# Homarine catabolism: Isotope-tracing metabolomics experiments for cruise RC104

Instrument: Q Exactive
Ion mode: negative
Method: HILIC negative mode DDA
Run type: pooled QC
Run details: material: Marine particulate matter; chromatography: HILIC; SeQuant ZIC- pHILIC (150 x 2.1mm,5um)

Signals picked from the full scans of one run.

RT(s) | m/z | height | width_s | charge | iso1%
363 | 145.0507 | 8.5e4 | 9 | - | -
363 | 61.1150 | 8.0e4 | 10 | - | -
363 | 130.0398 | 6.0e4 | 8 | - | -
363 | 133.0506 | 4.5e4 | 6 | - | -
363 | 118.0397 | 4.1e4 | 9 | - | -
363 | 162.0662 | 3.0e4 | 22 | - | -
363 | 61.0027 | 2.2e4 | 13 | - | -
363 | 82.0478 | 2.0e4 | 35 | - | -
363 | 175.0615 | 1.7e4 | 10 | - | -
363 | 248.9727 | 1.7e4 | 40 | - | -
365 | 355.1870 | 2.0e4 | 50 | - | -
365 | 144.0555 | 1.6e4 | 15 | - | -
367 | 194.0300 | 2.1e4 | 27 | - | -
367 | 171.0190 | 1.7e4 | 12 | - | -
368 | 172.0063 | 5.6e4 | 24 | - | -
368 | 98.9325 | 1.3e4 | 12 | - | -
371 | 144.0597 | 9.7e4 | 28 | - | -
371 | 143.0563 | 3.5e4 | 20 | - | -
372 | 212.1243 | 1.3e4 | 11 | - | -
373 | 61.1153 | 1.3e4 | 14 | - | -
375 | 61.1149 | 7.6e4 | 6 | - | -
375 | 133.0314 | 3.3e4 | 105 | - | -
375 | 117.0908 | 1.4e4 | 35 | - | -
376 | 211.2788 | 4.6e4 | 8 | - | -
376 | 202.0507 | 1.7e4 | 35 | - | -
376 | 143.0701 | 1.5e4 | 49 | - | -
377 | 243.0616 | 8.9e4 | 27 | 1 | 16
377 | 188.0918 | 1.5e4 | 16 | - | -
380 | 184.0064 | 1.3e4 | 16 | - | -
380 | 160.9532 | 1.3e4 | 28 | - | -
381 | 148.0504 | 3.2e4 | 9 | - | -
381 | 61.0165 | 2.8e4 | 16 | - | -
381 | 171.1016 | 1.7e4 | 23 | - | -
381 | 74.0234 | 1.5e4 | 7 | - | -
383 | 132.0555 | 1.0e5 | 7 | - | -
383 | 92.0240 | 5.8e4 | 9 | - | -
383 | 145.0507 | 5.8e4 | 7 | - | -
383 | 134.0347 | 4.1e4 | 9 | - | -
383 | 68.0128 | 4.0e4 | 10 | - | -
383 | 111.0550 | 3.9e4 | 7 | - | -
383 | 133.0507 | 3.7e4 | 7 | - | -
383 | 150.0661 | 3.3e4 | 9 | - | -
383 | 147.0665 | 3.0e4 | 7 | - | -
383 | 227.2009 | 2.6e4 | 70 | - | -
383 | 159.0663 | 2.1e4 | 11 | - | -
383 | 146.0712 | 1.7e4 | 11 | - | -
383 | 108.0190 | 1.6e4 | 6 | - | -
383 | 173.0823 | 1.5e4 | 14 | - | -
383 | 219.0865 | 1.3e4 | 11 | - | -
384 | 144.0555 | 1.7e4 | 12 | - | -
384 | 159.8857 | 1.7e4 | 28 | - | -
384 | 236.1242 | 1.6e4 | 17 | - | -
386 | 61.1149 | 8.4e4 | 11 | - | -
386 | 212.1314 | 3.9e4 | 32 | - | -
386 | 103.0135 | 2.1e4 | 23 | - | -
386 | 95.9843 | 1.3e4 | 37 | - | -
387 | 211.2789 | 5.1e4 | 9 | - | -
387 | 212.8740 | 4.9e4 | 9 | - | -
390 | 238.1272 | 2.0e4 | 39 | - | -
391 | 61.0006 | 1.1e5 | 11 | - | -
391 | 61.0364 | 1.8e4 | 12 | - | -
394 | 138.9403 | 1.5e4 | 20 | - | -
396 | 154.0862 | 3.9e4 | 51 | - | -
396 | 136.8619 | 1.5e4 | 11 | - | -
396 | 98.9324 | 1.4e4 | 16 | - | -
396 | 61.0024 | 1.4e4 | 43 | - | -
397 | 61.0003 | 9.8e4 | 11 | - | -
397 | 212.0256 | 1.8e4 | 35 | - | -
397 | 133.0506 | 1.6e4 | 8 | - | -
399 | 235.9530 | 1.5e4 | 24 | - | -
399 | 211.0618 | 1.5e4 | 20 | - | -
400 | 145.0507 | 5.3e4 | 13 | - | -
400 | 61.0165 | 3.5e4 | 7 | - | -
400 | 96.9752 | 3.0e4 | 13 | - | -
400 | 95.9828 | 1.4e4 | 21 | - | -
402 | 212.1318 | 3.5e4 | 10 | - | -
403 | 134.8649 | 1.7e4 | 52 | - | -
404 | 96.9761 | 5.6e4 | 20 | - | -
404 | 179.9574 | 2.3e4 | 16 | - | -
404 | 61.0255 | 2.0e4 | 39 | - | -
405 | 216.0760 | 1.3e4 | 16 | - | -
405 | 225.9427 | 1.3e4 | 22 | - | -
407 | 212.0172 | 3.8e4 | 31 | - | -
407 | 172.1209 | 1.8e4 | 24 | - | -
408 | 165.0739 | 1.8e4 | 23 | - | -
409 | 106.9423 | 8.9e4 | 7 | - | -
409 | 136.0504 | 8.6e4 | 12 | - | -
409 | 122.0347 | 8.4e4 | 5 | - | -
409 | 148.0505 | 7.8e4 | 12 | - | -
409 | 163.0615 | 7.5e4 | 5 | - | -
409 | 133.0507 | 7.3e4 | 5 | - | -
409 | 122.9662 | 7.0e4 | 78 | - | -
409 | 103.9188 | 6.5e4 | 5 | - | -
409 | 108.0190 | 4.2e4 | 10 | - | -
409 | 162.0662 | 3.9e4 | 26 | - | -
409 | 149.0458 | 3.8e4 | 12 | - | -
409 | 172.9568 | 3.6e4 | 59 | - | -
409 | 177.0772 | 3.5e4 | 21 | - | -
409 | 137.0343 | 3.5e4 | 5 | - | -
409 | 96.0077 | 2.9e4 | 7 | - | -
